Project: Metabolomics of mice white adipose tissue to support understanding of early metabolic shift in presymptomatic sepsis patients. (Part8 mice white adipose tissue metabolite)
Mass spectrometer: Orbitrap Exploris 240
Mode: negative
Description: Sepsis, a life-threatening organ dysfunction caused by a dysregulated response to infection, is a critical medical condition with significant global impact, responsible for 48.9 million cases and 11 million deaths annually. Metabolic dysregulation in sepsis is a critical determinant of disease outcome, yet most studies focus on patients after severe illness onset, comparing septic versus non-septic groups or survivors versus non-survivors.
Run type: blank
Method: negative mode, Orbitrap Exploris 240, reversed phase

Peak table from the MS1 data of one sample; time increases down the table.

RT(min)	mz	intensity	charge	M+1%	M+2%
14.19	118.993	2.7e4	-	-	-
14.20	793.691	4.4e4	-	-	-
14.20	130.940	3.6e4	-	-	-
14.20	101.981	3.2e4	-	-	-
14.20	396.877	2.6e4	-	-	-
14.21	306.924	3.7e4	-	-	-
14.21	474.781	3.3e4	-	-	-
14.21	488.779	3.1e4	-	-	-
14.21	134.875	3.0e4	-	-	-
14.21	342.825	2.8e4	-	-	-
14.22	128.871	4.0e4	-	-	-
14.22	450.842	3.9e4	-	-	-
14.22	256.920	3.3e4	-	-	-
14.22	464.803	2.9e4	-	-	-
14.23	624.754	5.3e4	-	-	-
14.23	164.836	4.5e4	-	-	-
14.23	597.790	3.5e4	-	-	-
14.23	482.811	3.0e4	-	-	-
14.23	488.808	2.9e4	-	-	-
14.23	209.928	2.8e4	-	-	-
14.24	302.874	3.9e4	-	-	-
14.24	533.807	2.8e4	-	-	-
14.26	294.880	4.2e4	-	-	-
14.26	266.896	4.2e4	-	-	-
14.26	141.936	4.1e4	-	-	-
14.26	591.761	3.5e4	-	-	-
14.26	365.884	3.0e4	-	-	-
14.26	138.899	2.7e4	-	-	-
14.27	263.866	5.1e4	-	-	-
14.27	191.932	4.9e4	-	-	-
14.27	496.790	4.5e4	-	-	-
14.27	284.878	4.0e4	-	-	-
14.27	660.709	3.5e4	-	-	-
14.27	678.795	3.3e4	-	-	-
14.27	261.881	3.3e4	-	-	-
14.28	285.853	4.4e4	-	-	-
14.28	143.914	3.9e4	-	-	-
14.28	756.739	3.7e4	-	-	-
14.28	230.905	3.7e4	-	-	-
14.28	86.947	3.4e4	-	-	-
14.28	583.810	3.3e4	-	-	-
14.28	493.819	3.2e4	-	-	-
14.28	598.855	3.0e4	-	-	-
14.28	120.908	2.6e4	-	-	-
14.29	130.984	3.5e4	-	-	-
14.29	402.851	3.0e4	-	-	-
14.30	308.864	3.8e4	-	-	-
14.30	507.876	3.8e4	-	-	-
14.30	667.706	3.5e4	-	-	-
14.30	189.940	3.4e4	-	-	-
14.30	319.890	3.3e4	-	-	-
14.30	557.871	3.2e4	-	-	-
14.30	407.879	3.2e4	-	-	-
14.30	321.872	3.0e4	-	-	-
14.30	214.880	2.8e4	-	-	-
14.30	327.906	2.8e4	-	-	-
14.31	622.707	4.3e4	-	-	-
14.31	538.802	4.1e4	-	-	-
14.31	690.750	4.0e4	-	-	-
14.31	218.868	3.7e4	-	-	-
14.31	398.887	3.4e4	-	-	-
14.31	350.858	3.0e4	-	-	-
14.31	229.862	2.8e4	-	-	-
14.32	480.811	4.0e4	-	-	-
14.32	216.870	3.9e4	-	-	-
14.32	288.936	3.8e4	-	-	-
14.33	318.799	3.6e4	-	-	-
14.33	624.707	3.0e4	-	-	-
14.33	155.897	2.9e4	-	-	-
14.34	259.872	5.3e4	-	-	-
14.34	225.799	5.1e4	-	-	-
14.34	165.894	4.8e4	-	-	-
14.34	322.889	4.4e4	-	-	-
14.34	305.870	3.7e4	-	-	-
14.34	385.163	3.5e4	-	-	-
14.34	204.974	3.3e4	-	-	-
14.34	131.935	3.1e4	-	-	-
14.35	257.919	5.2e4	-	-	-
14.35	151.884	4.2e4	-	-	-
14.35	246.908	4.1e4	-	-	-
14.35	463.890	3.8e4	-	-	-
14.35	556.720	2.8e4	-	-	-
14.37	464.803	3.4e4	-	-	-
14.37	297.864	2.5e4	-	-	-
14.38	384.935	3.9e4	-	-	-
14.38	156.895	3.8e4	-	-	-
14.38	174.952	3.8e4	-	-	-
14.38	414.851	3.7e4	-	-	-
14.38	100.953	2.8e4	-	-	-
14.40	575.125	5.4e4	-	-	-
14.40	672.780	5.0e4	-	-	-
14.40	131.944	4.4e4	-	-	-
14.40	188.888	4.4e4	-	-	-
14.40	228.897	4.1e4	-	-	-
14.40	444.879	3.6e4	-	-	-
14.40	417.849	3.4e4	-	-	-
14.41	362.941	3.8e4	-	-	-
14.41	146.884	3.3e4	-	-	-
14.41	450.843	3.2e4	-	-	-
14.41	463.162	3.1e4	-	-	-
